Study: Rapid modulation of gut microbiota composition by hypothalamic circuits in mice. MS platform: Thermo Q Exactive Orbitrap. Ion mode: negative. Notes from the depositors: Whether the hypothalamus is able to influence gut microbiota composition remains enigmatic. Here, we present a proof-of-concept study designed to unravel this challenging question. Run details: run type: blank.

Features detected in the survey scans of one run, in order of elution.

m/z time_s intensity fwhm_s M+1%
61.991 213 9.6e4 13 -
198.852 213 8.1e4 23 -
62.001 213 6.9e4 13 -
261.950 213 5.7e4 26 -
137.893 213 5.2e4 29 -
383.935 213 4.9e4 19 -
61.976 213 4.1e4 13 -
61.992 213 3.8e4 13 -
224.909 213 2.7e4 16 -
339.928 216 1.7e5 42 21
146.975 216 7.6e4 19 -
442.916 216 7.1e4 32 -
182.014 216 6.9e4 16 -
316.891 216 4.8e4 85 -
131.011 216 3.2e4 72 -
356.942 219 1.6e5 36 -
160.937 219 1.2e5 32 -
203.979 219 7.1e4 29 -
112.993 219 3.5e4 23 -
278.964 219 3.3e4 46 -
174.965 223 6.1e4 29 -
202.947 223 4.4e4 52 -
92.011 223 4.3e4 52 -
203.057 223 3.6e4 20 -
254.938 223 3.3e4 39 -
239.004 223 1.8e4 26 -
330.919 226 2.5e5 42 30
329.923 226 6.4e4 33 -
252.942 226 4.1e4 26 -
258.921 226 3.0e4 16 -
188.985 226 3.0e4 13 -
238.913 226 2.8e4 26 -
137.919 229 1.3e5 198 -
90.981 229 1.1e5 33 -
161.002 229 8.4e4 16 -
182.922 229 7.2e4 68 -
178.842 229 6.5e4 16 -
312.929 229 6.1e4 56 -
128.996 229 4.0e4 62 -
127.941 229 3.7e4 104 -
228.900 229 3.2e4 42 -
133.993 229 3.1e4 52 -
172.959 229 3.0e4 20 -
112.956 229 3.0e4 72 -
424.177 229 2.8e4 20 -
154.870 229 2.6e4 46 -
246.956 229 2.5e4 20 -
137.988 229 2.4e4 26 -
298.156 229 2.1e4 33 -
176.844 232 1.3e5 23 -
145.015 232 1.1e5 13 -
178.845 232 9.2e4 23 -
180.841 232 5.8e4 29 -
101.982 232 3.7e4 140 -
173.927 232 3.0e4 130 -
183.997 232 2.6e4 46 -
233.930 236 2.9e4 72 -
222.903 236 2.3e4 26 -
140.987 239 1.4e5 42 -
213.912 239 2.6e4 20 -
291.899 239 2.5e4 72 -
91.028 242 1.4e5 49 -
97.966 242 7.5e4 130 -
131.073 242 3.2e4 127 -
157.013 242 2.4e4 65 -
116.932 242 2.4e4 29 -
130.931 245 1.4e5 101 -
105.020 245 2.6e4 94 -
188.951 245 2.5e4 49 -
137.000 249 5.9e4 23 -
201.803 249 3.3e4 52 -
122.037 249 2.8e4 36 -
222.896 249 2.3e4 52 -
183.010 249 2.1e4 29 -
166.027 252 3.5e4 59 -
187.099 252 3.1e4 33 -
102.933 252 3.1e4 68 -
415.897 252 3.1e4 85 -
120.903 252 2.7e4 23 -
181.038 252 2.5e4 68 -
276.971 252 2.2e4 39 -
90.981 255 1.3e5 29 -
72.993 255 1.0e5 85 -
112.983 255 9.3e4 20 -
191.859 255 9.3e4 124 -
183.005 258 1.5e5 185 -
129.938 258 3.6e4 140 -
223.840 258 3.2e4 46 -
353.201 258 2.9e4 33 -
208.974 258 2.9e4 46 -
240.911 258 2.6e4 46 -
514.284 258 2.6e4 46 -
145.996 258 2.4e4 36 -
205.038 258 2.4e4 33 -
87.973 258 2.1e4 29 -
110.900 262 8.5e4 130 -
70.946 262 7.6e4 137 -
142.983 262 6.1e4 52 -
178.012 262 3.5e4 55 -
90.010 262 3.2e4 42 -
229.017 262 2.7e4 20 -
200.032 265 2.2e5 13 -
120.022 265 6.0e4 52 -
217.881 265 5.8e4 124 -
212.912 265 4.5e4 124 -
123.903 265 4.4e4 78 -
263.955 265 3.9e4 182 -
107.037 265 3.6e4 20 -
118.934 265 3.5e4 49 -
122.977 265 3.1e4 214 -
187.027 265 2.7e4 42 -
165.043 265 2.6e4 49 -
174.042 268 1.3e5 29 -
140.037 268 8.2e4 344 -
137.000 268 6.3e4 13 -
356.172 268 4.1e4 156 -
91.015 268 4.1e4 46 -
282.941 268 4.0e4 168 -
168.032 268 3.3e4 46 -
137.012 268 2.8e4 95 -
780.022 268 2.5e4 29 -
187.062 268 2.2e4 26 -
229.901 271 3.6e4 39 -
169.015 271 3.4e4 62 -
150.002 271 2.9e4 33 -
123.014 271 2.9e4 13 -
112.992 275 8.4e4 29 -
166.837 275 3.9e4 95 -
179.982 275 3.5e4 120 -
240.903 275 2.6e4 49 -
120.903 275 2.2e4 23 -
84.010 278 9.9e4 204 -
118.928 278 8.6e4 159 -
220.899 278 5.9e4 259 -
286.884 278 4.0e4 32 -
241.974 278 3.8e4 140 -
350.126 278 3.5e4 52 -
202.907 278 3.4e4 84 -
266.151 278 3.3e4 13 -
177.914 278 3.2e4 26 -
267.021 278 2.4e4 58 -
338.931 278 2.2e4 29 -
185.014 281 1.8e5 19 -
132.032 281 1.5e5 23 -
197.044 281 3.9e4 23 -
328.988 281 3.8e4 117 -
134.049 281 3.3e4 85 -
193.880 284 3.4e4 81 -
175.026 284 2.6e4 94 -
192.912 284 2.5e4 42 -
174.935 284 2.3e4 32 -
91.028 288 1.5e5 59 -
146.923 288 6.9e4 130 -
123.904 288 3.0e4 58 -
263.891 288 2.3e4 33 -
348.869 288 2.3e4 26 -
147.971 288 2.3e4 58 -
123.972 291 8.3e4 20 -
142.983 291 6.2e4 68 -
186.893 291 4.4e4 85 -
99.963 291 3.1e4 49 -
146.022 291 2.5e4 45 -
346.979 291 2.4e4 65 -
166.862 291 2.2e4 20 -
90.981 294 1.4e5 68 -
189.042 294 1.1e5 19 -
228.904 294 3.8e4 98 -
223.840 294 2.8e4 13 -
128.996 294 2.8e4 16 -
201.907 297 2.2e5 240 -
72.943 297 5.3e4 146 -
410.162 297 4.2e4 107 -
276.932 297 2.4e4 42 -
424.177 301 3.0e4 65 -
91.022 301 2.6e4 42 -
167.011 301 2.6e4 46 -
115.042 301 2.4e4 26 -
238.894 301 2.0e4 16 -
229.013 304 4.8e4 78 -
150.002 304 4.8e4 16 -
195.877 304 2.6e4 23 -
151.027 307 1.3e5 16 -
184.985 307 3.2e4 68 -
188.951 307 3.1e4 23 -
401.899 307 2.7e4 33 -
129.032 307 2.7e4 127 -
168.833 307 2.4e4 55 -
140.987 311 1.3e5 16 -
182.968 311 2.6e4 19 -
61.990 314 5.6e4 16 -
166.055 314 3.3e4 97 -
229.901 314 2.8e4 52 -
94.012 314 2.7e4 23 -
173.830 317 9.7e4 153 -
514.284 317 7.5e4 29 -
226.979 317 5.6e4 127 -
209.095 317 4.5e4 16 -
123.936 317 4.4e4 58 -
174.888 317 3.8e4 140 -
184.895 317 3.7e4 123 -
